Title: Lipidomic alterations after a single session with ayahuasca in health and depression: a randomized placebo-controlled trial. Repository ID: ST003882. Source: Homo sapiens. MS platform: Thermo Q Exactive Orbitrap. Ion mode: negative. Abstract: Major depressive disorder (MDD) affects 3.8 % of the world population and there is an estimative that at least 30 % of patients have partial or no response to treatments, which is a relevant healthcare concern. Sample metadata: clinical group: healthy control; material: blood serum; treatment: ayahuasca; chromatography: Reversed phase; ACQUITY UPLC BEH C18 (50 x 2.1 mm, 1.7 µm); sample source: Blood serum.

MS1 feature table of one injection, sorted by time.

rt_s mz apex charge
93 469.1399 3.2e5 1
93 499.1716 1.3e5 -
95 366.8859 1.8e5 -
95 385.9705 1.1e5 -
95 172.9659 7.8e4 -
95 141.0110 3.3e5 -
95 234.1026 9.4e4 -
95 171.0200 9.3e4 -
97 141.0117 2.6e5 -
97 225.1860 2.5e5 -
97 254.9066 1.1e5 -
97 298.2469 7.5e4 -
98 575.2864 1.7e5 1
98 172.9510 8.5e4 -
98 241.1446 7.8e4 -
98 355.9779 4.3e5 -
98 546.2592 1.6e5 1
98 125.0432 1.2e5 -
98 214.9686 7.9e4 -
101 172.9504 8.4e4 -
101 436.8583 7.9e4 -
102 457.2357 1.9e5 -
102 469.8853 1.7e5 -
102 140.9725 1.6e5 -
102 442.8666 8.3e4 -
102 172.9653 8.0e4 -
103 251.1483 7.7e4 -
103 211.9312 7.3e4 -
103 290.9059 7.1e4 -
104 434.8613 3.5e5 -
105 470.2791 7.5e4 -
106 334.8966 1.6e5 -
106 445.3322 1.2e5 -
106 572.8055 1.1e5 -
106 817.2011 1.0e5 -
106 373.8975 1.7e5 -
106 172.9655 8.3e4 -
106 289.9086 8.2e4 -
106 139.0231 7.9e4 -
106 442.2653 7.5e4 -
107 537.2626 9.1e4 -
107 172.9505 8.7e4 -
107 165.0193 8.2e4 -
108 467.3123 1.9e5 -
108 295.9202 1.5e5 -
108 564.2816 9.3e4 -
109 433.2356 1.4e5 -
109 433.9552 1.2e5 -
109 251.2017 1.1e5 -
109 307.9931 1.8e5 -
109 146.9708 1.3e5 -
109 365.8888 8.9e4 -
109 401.2180 7.8e4 -
109 519.2400 7.3e4 -
110 512.8385 1.1e5 -
110 130.9922 9.7e4 -
110 236.9531 9.0e4 -
113 197.9631 3.6e5 -
113 136.9359 7.4e4 -
114 414.8871 4.3e5 -
114 144.0277 2.4e5 -
114 174.0020 1.2e5 -
114 327.0004 1.0e5 -
114 881.2129 1.0e5 -
114 440.8945 9.5e4 -
115 478.9341 4.0e5 1
115 200.9451 3.9e5 -
115 263.0127 2.9e5 -
115 522.9523 2.8e5 -
115 463.0124 2.5e5 -
115 633.0351 2.4e5 -
115 181.0095 2.3e5 -
115 496.8900 2.2e5 1
115 500.9702 2.2e5 -
115 427.0185 1.9e5 -
115 127.9965 1.9e5 -
115 256.9581 1.8e5 -
115 280.9791 1.6e5 -
115 537.0163 1.5e5 -
115 238.9940 1.4e5 -
115 604.9557 1.3e5 -
115 545.0152 1.0e5 -
115 560.9368 8.1e4 -
115 616.8232 7.8e4 -
115 197.0806 7.7e4 -
115 320.9969 4.2e5 -
115 500.9163 4.1e5 1
115 403.0000 4.0e5 -
115 282.9481 3.1e5 -
115 345.0155 3.0e5 -
115 455.0137 2.6e5 -
115 362.9818 2.4e5 -
115 582.9191 2.0e5 -
115 556.8568 1.7e5 -
115 364.9512 1.5e5 -
115 578.8378 9.6e4 -
115 183.0641 8.9e4 -
115 198.9755 8.5e4 -
115 344.9304 8.3e4 -
115 337.2361 8.1e4 -
115 444.9848 7.2e4 -
116 301.2174 3.9e5 1
116 194.9399 2.1e5 -
116 485.0028 1.6e5 -
116 578.8930 1.2e5 -
116 300.0096 1.1e5 -
116 176.9837 9.0e4 -
116 168.0026 9.0e4 -
116 253.1441 8.3e4 -
117 543.2842 1.0e5 -
117 416.8838 9.3e4 -
117 371.1702 7.6e4 -
117 339.2903 7.5e4 -
118 230.0282 1.9e5 -
118 231.1754 8.9e4 -
118 231.9435 7.3e4 -
118 239.2016 8.8e4 -
120 300.9121 9.5e4 -
120 396.1460 8.2e4 -
120 299.1499 7.8e4 -
121 172.9653 8.7e4 -
121 294.9426 8.4e4 -
123 247.1702 1.3e5 -
124 125.9003 9.0e4 -
125 359.2205 1.0e5 -
126 375.8941 1.9e5 -
126 356.9767 1.1e5 -
126 373.2051 9.1e4 -
127 550.7689 7.3e4 -
128 274.9718 4.1e5 -
128 603.3182 1.6e5 -
128 345.1555 7.2e4 -
128 431.8351 7.1e4 -
129 534.8204 9.0e4 -
129 172.9499 8.6e4 -
129 172.9649 8.2e4 -
130 309.2050 2.1e5 -
131 323.1896 1.7e5 -
131 141.0615 1.4e5 -
135 409.2360 1.6e5 -
135 140.9714 1.3e5 -
135 257.1032 7.5e4 -
135 251.1482 7.2e4 -
136 111.0200 7.9e4 -
136 117.0194 7.7e4 -
137 408.8793 9.8e4 -
138 589.3390 1.3e5 -
138 270.9352 1.1e5 -
138 213.1134 7.2e4 -
139 141.0114 2.6e5 -
139 136.9360 8.4e4 -
139 215.1653 7.3e4 -
139 285.2073 7.1e4 -
140 430.8607 7.3e4 -
140 330.9017 1.6e5 -
140 141.0263 7.1e4 -
141 149.0607 7.3e4 -
142 144.0278 1.2e5 -
144 307.1224 1.2e5 -
146 397.9309 8.1e4 -
147 349.2053 1.2e5 -
147 172.9655 9.1e4 -
148 141.0122 2.6e5 -
148 335.2205 1.7e5 -
149 436.8584 1.1e5 -
149 330.9559 1.3e5 -
150 171.0663 8.8e4 -
150 283.1917 7.2e4 -
151 392.9064 3.5e5 -
151 371.8683 2.3e5 -
151 233.9783 1.4e5 -
152 352.9488 1.2e5 -
152 654.8083 8.9e4 -
152 129.0194 9.8e4 -
153 311.9016 3.9e5 -
154 141.0115 2.5e5 -
154 141.0613 1.4e5 -
154 332.8840 1.3e5 -
154 225.1133 7.4e4 -
155 140.9736 1.1e5 -
155 392.8510 7.1e4 -
156 214.9686 7.7e4 -
159 385.2360 3.5e5 1
159 399.2210 1.6e5 -
160 141.0112 2.6e5 -
160 146.9599 1.5e5 -
160 140.9720 1.5e5 -
160 259.1188 8.9e4 -
160 172.9500 8.9e4 -
160 339.2903 8.0e4 -
160 299.1499 7.8e4 -
160 141.0268 7.4e4 -
162 141.0628 1.2e5 -
162 259.1552 7.3e4 -
163 372.8652 1.6e5 -
163 173.0455 8.1e4 -
163 376.9438 7.3e4 -
165 315.9273 3.8e5 -
165 293.8911 3.6e5 -
166 293.9455 1.1e5 -
166 431.2283 7.2e4 -
166 512.8386 1.3e5 1
168 434.8613 4.4e5 1
168 312.8989 2.9e5 -
168 431.8352 7.7e4 -
169 294.8883 3.2e5 -
169 140.9738 8.3e4 -
169 350.8501 8.2e4 -
169 131.0350 7.6e4 -
169 274.8794 1.0e5 -
170 172.9655 9.1e4 -
170 249.1496 7.5e4 -
172 572.8055 1.4e5 -
172 415.2336 7.1e4 -
174 141.0112 2.4e5 -
176 430.8356 2.3e5 -
176 452.8729 9.1e4 -
177 494.8279 1.2e5 -
177 417.2679 8.8e4 -
177 334.9928 8.6e4 -
177 453.1984 1.5e5 -
177 443.2398 1.2e5 -
177 371.1703 7.7e4 -
177 337.1917 7.2e4 -
178 358.9460 7.3e4 -
179 147.9630 1.8e5 -
179 290.8835 8.5e4 -
179 165.0193 7.9e4 -
179 227.0925 7.3e4 -
180 140.9719 1.3e5 -
180 470.8282 9.1e4 -
181 403.1970 7.3e4 -
182 169.1234 7.1e4 -
183 285.2071 7.6e4 -
183 524.2784 1.1e5 -
183 315.1450 8.4e4 -
184 136.9360 8.4e4 -
184 251.1483 7.7e4 -
185 125.8999 9.9e4 -
185 229.1080 8.1e4 -
186 217.0123 1.1e5 -
186 172.1061 7.3e4 -
186 412.8739 1.4e5 -
186 183.0047 9.5e4 -
186 116.0798 7.4e4 -
186 290.1691 7.3e4 -
187 142.0121 7.6e4 -
187 147.0133 7.5e4 -
188 339.1396 1.3e5 -
188 243.1602 8.2e4 -
188 253.1445 7.5e4 -
188 139.0231 7.1e4 -
189 141.0118 2.4e5 -
189 352.8571 9.9e4 -
189 381.0324 7.2e4 -
190 347.1715 2.8e5 -
190 337.1428 2.6e5 -
190 444.8637 1.1e5 -
191 508.8125 1.4e5 -
191 146.9184 8.0e4 -
191 448.8463 1.1e5 -
192 433.9552 1.7e5 -
192 245.9969 1.5e5 -
192 265.1479 8.5e4 -
193 357.1919 7.7e4 -
194 396.1462 7.4e4 -
194 451.8749 1.2e5 -
194 358.9515 8.2e4 -
195 295.9202 2.3e5 -
195 500.2784 2.0e5 -
195 547.8628 1.0e5 -
195 319.0340 8.1e4 -
195 113.0245 7.9e4 -
196 217.0175 1.4e5 -
196 234.9288 1.2e5 -
196 225.1495 7.5e4 -
197 141.0111 2.5e5 -
197 442.9797 1.4e5 -
197 301.0107 1.1e5 -
197 188.9719 8.2e4 -
197 366.8859 3.4e5 -
197 123.0564 7.5e4 -
198 146.9600 1.5e5 -
198 348.2755 1.4e5 -
198 216.9838 1.1e5 -
198 212.9285 7.9e4 -
199 328.9590 3.0e5 -
199 217.0124 2.8e5 -
199 408.8696 1.6e5 -
199 125.9001 1.1e5 -
199 381.0326 8.6e4 -
199 401.2180 8.1e4 -
199 255.1238 7.5e4 -
200 113.0609 9.4e4 -
200 205.1598 7.1e4 -
200 457.9984 1.4e5 -
200 268.2365 7.5e4 -
201 343.1761 7.7e4 -
201 225.1495 7.6e4 -
202 216.9944 3.6e5 -
202 141.0124 1.8e5 -
202 224.9928 1.8e5 -
202 470.8851 9.0e4 -
202 230.9346 8.1e4 -
203 217.0138 4.0e5 -
203 267.2330 2.6e5 -
203 217.0904 1.7e5 -
203 493.3385 8.8e4 -
203 127.0765 8.6e4 -
203 217.0866 2.0e5 -
203 614.9845 1.7e5 -
203 331.1764 8.4e4 -
203 229.0446 7.1e4 -
204 217.0128 4.2e5 -
204 375.9956 3.5e5 -
204 194.9281 1.4e5 -
204 382.0126 1.4e5 -
204 434.9322 1.3e5 -
204 219.9992 1.2e5 -
204 290.9060 1.1e5 -
204 141.0082 8.3e4 -
204 286.9509 8.2e4 -
204 478.9842 7.6e4 -
205 314.9804 2.3e5 -
205 472.9172 9.1e4 -
205 494.9406 7.4e4 -
205 387.2028 7.2e4 -
205 394.9814 4.0e5 1
205 287.9115 3.7e5 -
205 361.0115 3.5e5 -
205 343.0370 3.3e5 1
205 174.9924 2.9e5 -
205 400.9984 2.5e5 -
205 204.0265 2.5e5 -
205 176.9810 2.4e5 -
205 336.9519 2.3e5 1
205 217.0172 2.0e5 -
205 188.0053 9.1e4 -
205 178.9507 7.9e4 -
205 366.0337 7.3e4 -
206 256.9460 4.4e5 -
206 360.9767 4.2e5 -
206 441.0179 4.0e5 -
206 255.9487 4.0e5 -
206 314.9157 3.1e5 -
206 476.9846 2.8e5 -
206 344.9989 2.4e5 -
206 538.9986 2.3e5 -
206 194.9557 2.3e5 -
206 269.0132 1.9e5 -
206 330.9470 1.6e5 -
206 189.0074 1.6e5 -
206 237.9507 1.3e5 -
206 412.9503 1.3e5 -
206 501.0265 8.7e4 -
206 220.0110 8.5e4 -
207 318.9951 3.3e5 -
207 379.0039 2.8e5 -
207 330.8927 2.4e5 -
207 517.0037 2.2e5 -
207 157.0356 1.8e5 -
207 476.2785 1.5e5 -
207 378.9851 1.5e5 -
207 274.9622 1.2e5 -
207 159.0149 1.2e5 -
207 414.8728 1.0e5 -
207 184.0103 9.1e4 -
207 316.9125 8.1e4 -
208 412.8951 1.7e5 -
208 380.0051 1.4e5 -
208 203.9828 1.4e5 -
208 336.8938 1.4e5 -
208 392.8928 1.2e5 -
208 468.8366 1.0e5 -
208 225.1134 9.8e4 -
208 490.8732 9.7e4 -
208 248.0800 9.6e4 -
208 450.8804 7.8e4 -
208 390.9139 2.5e5 -
208 216.9179 2.2e5 -
208 216.9889 1.9e5 -
208 201.0355 1.8e5 -
208 222.9765 1.4e5 -
208 221.9994 1.4e5 -
208 188.0106 1.3e5 -
208 194.9817 1.0e5 -
208 315.9158 1.0e5 -
208 309.0320 9.4e4 -
208 477.9862 8.8e4 -
208 367.8858 8.7e4 -
208 427.0023 8.4e4 -
208 238.9957 8.4e4 -
208 512.8387 7.5e4 -
208 257.1031 7.2e4 -
208 172.1060 7.1e4 -
209 365.0315 2.4e5 -
209 428.9151 1.6e5 -
209 189.9796 1.1e5 -
209 347.8782 1.0e5 -
209 271.9257 9.5e4 -
